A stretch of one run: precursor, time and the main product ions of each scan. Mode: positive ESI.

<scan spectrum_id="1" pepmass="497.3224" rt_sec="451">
<mzs>497.3199 158.9648</mzs>
<intensities>10000 581</intensities>
</scan>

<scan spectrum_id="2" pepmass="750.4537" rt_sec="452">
<mzs>750.4555 226.9491 158.9635 307.2639 175.0961</mzs>
<intensities>10000 1604 986 604 561</intensities>
</scan>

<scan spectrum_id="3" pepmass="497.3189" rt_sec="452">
<mzs>497.3188 226.9536 90.9762 128.9546</mzs>
<intensities>10000 745 565 421</intensities>
</scan>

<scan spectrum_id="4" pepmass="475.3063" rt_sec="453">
<mzs>475.3057 200.9498 472.2896 473.3464</mzs>
<intensities>10000 235 215 175</intensities>
</scan>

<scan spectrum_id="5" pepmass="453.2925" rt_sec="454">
<mzs>453.2923</mzs>
<intensities>10000</intensities>
</scan>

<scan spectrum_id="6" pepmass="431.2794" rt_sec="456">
<mzs>431.2787 158.9623 90.9752 429.3196</mzs>
<intensities>10000 972 632 406</intensities>
</scan>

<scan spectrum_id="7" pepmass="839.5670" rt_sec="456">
<mzs>839.5703 226.9530 158.9615</mzs>
<intensities>10000 203 64</intensities>
</scan>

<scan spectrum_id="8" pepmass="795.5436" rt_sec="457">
<mzs>795.5439 794.4886</mzs>
<intensities>10000 78</intensities>
</scan>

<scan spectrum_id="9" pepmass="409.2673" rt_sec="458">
<mzs>409.2679 103.0744</mzs>
<intensities>10000 2944</intensities>
</scan>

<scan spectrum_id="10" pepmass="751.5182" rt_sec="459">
<mzs>751.5187</mzs>
<intensities>10000</intensities>
</scan>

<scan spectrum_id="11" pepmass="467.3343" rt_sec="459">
<mzs>467.3349 128.9536 465.2435</mzs>
<intensities>10000 173 169</intensities>
</scan>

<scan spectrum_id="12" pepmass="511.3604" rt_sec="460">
<mzs>511.3602 128.9515 373.2322 256.2629</mzs>
<intensities>10000 517 423 315</intensities>
</scan>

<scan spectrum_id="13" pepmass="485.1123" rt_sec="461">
<mzs>485.1131 283.2701 158.9607</mzs>
<intensities>10000 493 422</intensities>
</scan>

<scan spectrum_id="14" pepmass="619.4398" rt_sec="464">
<mzs>619.4395 540.0070 477.9908 558.0166 475.9928 393.9697 455.9872 351.9589 413.9725 415.9716 331.9532 311.9508 457.9836 274.9317</mzs>
<intensities>10000 727 331 215 180 162 144 114 112 96 66 58 57 53</intensities>
</scan>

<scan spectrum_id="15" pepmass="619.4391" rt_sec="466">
<mzs>619.4396 540.0052 558.0157 477.9897 455.9871 475.9931 393.9726 413.9765 415.9724 331.9551 541.0104 289.9422 457.9839 333.9517 269.9380 351.9568 290.9267 373.9609</mzs>
<intensities>10000 1842 627 605 384 355 338 245 208 189 160 150 121 100 93 93 92 76</intensities>
</scan>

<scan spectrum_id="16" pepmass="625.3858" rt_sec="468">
<mzs>622.0281 623.0312 540.0063 558.0169 625.3846 477.9887 475.9959 393.9733 455.9887 541.0080</mzs>
<intensities>10000 2634 1272 542 512 453 344 324 277 237</intensities>
</scan>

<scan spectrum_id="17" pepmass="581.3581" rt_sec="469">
<mzs>581.3574 581.2786</mzs>
<intensities>10000 161</intensities>
</scan>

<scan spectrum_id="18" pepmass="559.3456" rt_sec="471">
<mzs>559.3456 226.9516 90.9766 264.9284 95.0854</mzs>
<intensities>10000 615 305 238 213</intensities>
</scan>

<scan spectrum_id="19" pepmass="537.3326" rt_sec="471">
<mzs>537.3318 200.9508 206.8961</mzs>
<intensities>10000 261 173</intensities>
</scan>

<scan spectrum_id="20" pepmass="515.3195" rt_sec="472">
<mzs>515.3198 128.9543</mzs>
<intensities>10000 405</intensities>
</scan>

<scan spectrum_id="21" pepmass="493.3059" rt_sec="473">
<mzs>493.3069 490.3675</mzs>
<intensities>10000 327</intensities>
</scan>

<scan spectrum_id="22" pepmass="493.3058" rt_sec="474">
<mzs>493.3050</mzs>
<intensities>10000</intensities>
</scan>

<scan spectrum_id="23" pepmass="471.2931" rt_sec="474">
<mzs>471.2946 140.0696 200.9508 128.9527</mzs>
<intensities>10000 1573 1216 1025</intensities>
</scan>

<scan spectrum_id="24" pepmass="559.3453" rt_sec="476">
<mzs>559.3444 158.9651 218.9195 226.9499 90.9766 282.2714 307.2681 80.9469 200.9498</mzs>
<intensities>10000 299 225 225 184 180 180 166 154</intensities>
</scan>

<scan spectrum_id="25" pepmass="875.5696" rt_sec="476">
<mzs>875.5692 226.9514 216.9198 336.9276 264.9286 158.9650 218.9153 412.8653</mzs>
<intensities>10000 399 311 218 212 151 143 143</intensities>
</scan>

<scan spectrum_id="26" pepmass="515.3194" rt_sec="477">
<mzs>515.3191 283.2592 128.9533</mzs>
<intensities>10000 134 132</intensities>
</scan>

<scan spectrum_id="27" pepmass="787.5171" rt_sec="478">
<mzs>787.5185 226.9545 174.9525 310.9352 200.9497 378.9162 755.9750</mzs>
<intensities>10000 117 64 63 61 58 51</intensities>
</scan>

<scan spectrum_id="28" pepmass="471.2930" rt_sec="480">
<mzs>471.2907 90.9773 200.9527</mzs>
<intensities>10000 1454 1168</intensities>
</scan>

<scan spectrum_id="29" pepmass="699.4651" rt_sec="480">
<mzs>699.4647 226.9530 158.9652 667.9527</mzs>
<intensities>10000 220 158 82</intensities>
</scan>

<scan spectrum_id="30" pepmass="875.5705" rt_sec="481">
<mzs>875.5696 226.9525 200.9522</mzs>
<intensities>10000 111 54</intensities>
</scan>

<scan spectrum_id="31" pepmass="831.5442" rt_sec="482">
<mzs>831.5446 226.9509 216.9214</mzs>
<intensities>10000 129 97</intensities>
</scan>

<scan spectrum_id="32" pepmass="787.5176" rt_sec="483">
<mzs>787.5195 378.9158</mzs>
<intensities>10000 61</intensities>
</scan>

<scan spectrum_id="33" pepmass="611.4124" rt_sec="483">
<mzs>611.4140 200.9531 336.9271 158.9657 226.9519</mzs>
<intensities>10000 2322 555 409 359</intensities>
</scan>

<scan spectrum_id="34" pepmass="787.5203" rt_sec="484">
<mzs>787.5178 200.9517 226.9529 158.9644 310.9338 378.9171 264.9319 316.8897</mzs>
<intensities>10000 207 138 125 107 96 85 68</intensities>
</scan>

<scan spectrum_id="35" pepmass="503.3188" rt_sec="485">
<mzs>503.3186 283.2634 501.3838</mzs>
<intensities>10000 376 335</intensities>
</scan>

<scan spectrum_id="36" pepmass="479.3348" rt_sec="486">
<mzs>479.3347 283.2621 90.9748 128.9533 284.2617</mzs>
<intensities>10000 5347 2898 2786 2617</intensities>
</scan>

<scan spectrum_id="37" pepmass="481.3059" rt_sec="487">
<mzs>481.3063 479.3338 158.9616</mzs>
<intensities>10000 464 426</intensities>
</scan>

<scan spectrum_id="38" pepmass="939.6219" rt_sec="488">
<mzs>939.6196 158.9637 226.9491 200.9473 394.8862 216.9258 336.9266 264.9330</mzs>
<intensities>10000 1320 1236 927 784 723 623 524</intensities>
</scan>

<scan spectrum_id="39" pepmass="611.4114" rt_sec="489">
<mzs>611.4129 200.9519 582.3666 582.8627 226.9523 64.9790 216.9258 128.9534</mzs>
<intensities>10000 2622 971 707 671 443 425 416</intensities>
</scan>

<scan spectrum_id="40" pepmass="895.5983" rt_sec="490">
<mzs>895.5966 226.9507 158.9646 200.9527 420.8819 90.9797 216.9238 422.8902 562.8195 352.9189</mzs>
<intensities>10000 2379 1151 881 683 641 575 539 515 479</intensities>
</scan>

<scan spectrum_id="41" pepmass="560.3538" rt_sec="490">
<mzs>560.3531 309.2798 310.2829 80.9468 216.9199 128.9540</mzs>
<intensities>10000 312 167 138 136 92</intensities>
</scan>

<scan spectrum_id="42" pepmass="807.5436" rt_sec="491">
<mzs>807.5446 226.9491 200.9527 216.9222 158.9697</mzs>
<intensities>10000 123 93 63 54</intensities>
</scan>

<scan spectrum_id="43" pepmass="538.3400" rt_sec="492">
<mzs>538.3384 200.9516 309.2806 256.2629 218.9169 535.3301</mzs>
<intensities>10000 815 450 122 110 107</intensities>
</scan>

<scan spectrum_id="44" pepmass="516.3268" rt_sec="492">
<mzs>516.3264 309.2813 310.2805 196.8615</mzs>
<intensities>10000 294 157 96</intensities>
</scan>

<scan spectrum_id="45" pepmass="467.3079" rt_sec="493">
<mzs>467.3075 200.9547 399.8314 465.2426</mzs>
<intensities>10000 454 380 380</intensities>
</scan>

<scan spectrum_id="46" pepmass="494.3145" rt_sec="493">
<mzs>494.3132 309.2763 158.9644 90.9804</mzs>
<intensities>10000 371 365 218</intensities>
</scan>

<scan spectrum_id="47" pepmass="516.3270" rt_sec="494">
<mzs>516.3265 309.2767</mzs>
<intensities>10000 486</intensities>
</scan>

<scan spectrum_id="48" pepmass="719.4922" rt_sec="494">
<mzs>719.4928 200.9529 310.9265 226.9507 716.9642 446.9002 378.9206 716.4584 90.9778</mzs>
<intensities>10000 412 385 330 226 124 119 117 116</intensities>
</scan>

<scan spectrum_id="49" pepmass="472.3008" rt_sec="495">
<mzs>472.3004 200.9519 128.9506</mzs>
<intensities>10000 7373 1405</intensities>
</scan>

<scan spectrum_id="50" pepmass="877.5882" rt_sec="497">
<mzs>877.5867 200.9505 437.1904 336.9258 226.9496 216.9218 411.1924 90.9755 158.9619</mzs>
<intensities>10000 183 102 89 72 70 65 62 54</intensities>
</scan>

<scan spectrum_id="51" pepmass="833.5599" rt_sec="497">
<mzs>833.5591 226.9513</mzs>
<intensities>10000 53</intensities>
</scan>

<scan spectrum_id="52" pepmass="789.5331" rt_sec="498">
<mzs>789.5338</mzs>
<intensities>10000</intensities>
</scan>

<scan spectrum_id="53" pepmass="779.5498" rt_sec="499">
<mzs>779.5495 309.2815 226.9528 200.9524 158.9624 216.9225 368.8833 232.9136 582.8780</mzs>
<intensities>10000 191 78 78 68 68 67 56 51</intensities>
</scan>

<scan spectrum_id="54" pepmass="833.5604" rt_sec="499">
<mzs>833.5590 226.9496 158.9626 200.9507 218.9187 831.5171 430.9175</mzs>
<intensities>10000 1575 599 514 381 316 279</intensities>
</scan>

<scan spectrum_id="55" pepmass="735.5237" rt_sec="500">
<mzs>735.5230 309.2819 226.9524</mzs>
<intensities>10000 94 61</intensities>
</scan>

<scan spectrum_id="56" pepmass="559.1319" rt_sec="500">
<mzs>559.1307 226.9508 216.9240 90.9775 158.9651 128.9520</mzs>
<intensities>10000 764 394 339 292 213</intensities>
</scan>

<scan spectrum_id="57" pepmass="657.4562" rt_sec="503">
<mzs>657.4551 200.9535 216.9211 158.9642 190.9247 655.3737 128.9509</mzs>
<intensities>10000 229 229 216 211 159 152</intensities>
</scan>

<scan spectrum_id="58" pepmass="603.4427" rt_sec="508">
<mzs>603.4455 200.9496 64.9779</mzs>
<intensities>10000 1382 496</intensities>
</scan>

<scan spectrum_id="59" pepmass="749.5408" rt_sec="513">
<mzs>749.5391 216.9246 226.9535 200.9521 264.9278</mzs>
<intensities>10000 1226 768 654 311</intensities>
</scan>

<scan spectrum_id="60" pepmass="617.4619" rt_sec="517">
<mzs>617.4600 540.0059 477.9901 558.0192 393.9717 583.3749 475.9997 415.9694 455.9874 583.8779 216.9215 457.9862 331.9590 226.9534 351.9596 584.3710 413.9765 541.0150</mzs>
<intensities>10000 1444 707 497 368 300 278 218 179 172 134 132 131 107 92 80 78 77</intensities>
</scan>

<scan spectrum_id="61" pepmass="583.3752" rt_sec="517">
<mzs>583.3747 200.9510 310.8316</mzs>
<intensities>10000 402 279</intensities>
</scan>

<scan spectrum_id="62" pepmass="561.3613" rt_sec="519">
<mzs>561.3599 559.5183 559.3881 559.1331</mzs>
<intensities>10000 1005 410 406</intensities>
</scan>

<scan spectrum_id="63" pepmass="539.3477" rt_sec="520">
<mzs>539.3484 200.9509 311.2915 264.9285 216.9230 80.9481 158.9670 283.2620</mzs>
<intensities>10000 5474 1151 694 677 567 521 474</intensities>
</scan>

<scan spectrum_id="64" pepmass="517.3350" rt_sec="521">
<mzs>517.3348 311.2979 515.3528 184.8919</mzs>
<intensities>10000 682 376 373</intensities>
</scan>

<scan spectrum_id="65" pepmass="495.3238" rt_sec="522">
<mzs>495.3226 158.9644 226.9514 90.9788 242.8513</mzs>
<intensities>10000 1935 952 609 591</intensities>
</scan>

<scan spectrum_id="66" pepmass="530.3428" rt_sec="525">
<mzs>530.3417 200.9510 190.9225 64.9769 90.9733</mzs>
<intensities>10000 1022 757 336 275</intensities>
</scan>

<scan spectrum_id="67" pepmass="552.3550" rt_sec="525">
<mzs>552.3569 550.6301 226.9526 216.9238 280.8952</mzs>
<intensities>10000 5654 1028 831 831</intensities>
</scan>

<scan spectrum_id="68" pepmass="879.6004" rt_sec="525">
<mzs>879.6002 226.9512 336.9297 200.9530 158.9633 404.9146 514.8842 216.9237 342.8849 877.5796 472.8942 90.9812</mzs>
<intensities>10000 601 422 409 359 234 215 200 160 154 133 126</intensities>
</scan>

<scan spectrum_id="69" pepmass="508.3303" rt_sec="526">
<mzs>508.3270 184.8883 283.2679 226.9518 256.2614</mzs>
<intensities>10000 1132 942 699 645</intensities>
</scan>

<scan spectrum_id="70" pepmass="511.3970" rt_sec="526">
<mzs>511.3970 508.3258 508.8307 509.3346 184.8914 252.8738 256.2643 128.9534 223.0941</mzs>
<intensities>10000 978 829 401 159 134 110 103 103</intensities>
</scan>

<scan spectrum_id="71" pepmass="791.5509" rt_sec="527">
<mzs>791.5490 789.5324 226.9524 200.9540 158.9620</mzs>
<intensities>10000 175 156 106 77</intensities>
</scan>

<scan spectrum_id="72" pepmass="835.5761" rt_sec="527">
<mzs>835.5731 226.9514 362.9305 158.9628 200.9500 90.9751 430.9152 368.8778 216.9217 294.9416 358.8571 498.9045</mzs>
<intensities>10000 3479 1349 1020 894 798 759 541 512 445 411 382</intensities>
</scan>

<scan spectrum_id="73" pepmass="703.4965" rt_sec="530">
<mzs>703.4973 226.9510 158.9632 294.9385 90.9736 310.9331 200.9522 216.9285 226.8837 699.9739</mzs>
<intensities>10000 779 240 164 158 143 137 121 107 103</intensities>
</scan>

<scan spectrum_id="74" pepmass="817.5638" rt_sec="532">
<mzs>817.5645 226.9509 200.9501 216.9246 284.9034 218.9211 815.5574 354.8969 352.8948 362.9218</mzs>
<intensities>10000 602 343 321 171 164 139 128 127 117</intensities>
</scan>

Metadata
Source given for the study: Marine Sediment
Acquired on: impact
Study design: Marine reef sediment samples were extracted with methanol and profiled by untargeted LC-MS/MS for a molecular networking survey. No experimental treatment groups are defined; samples are environmental sediments with solvent blanks and standard mixes.
Sample: extract: 50% methanol; material: marine reef sediment; method: C18 RP-UHPLC, positive mode, Bruker maXis Impact
Data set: SEED Sediment Samples Dec 2018
MassIVE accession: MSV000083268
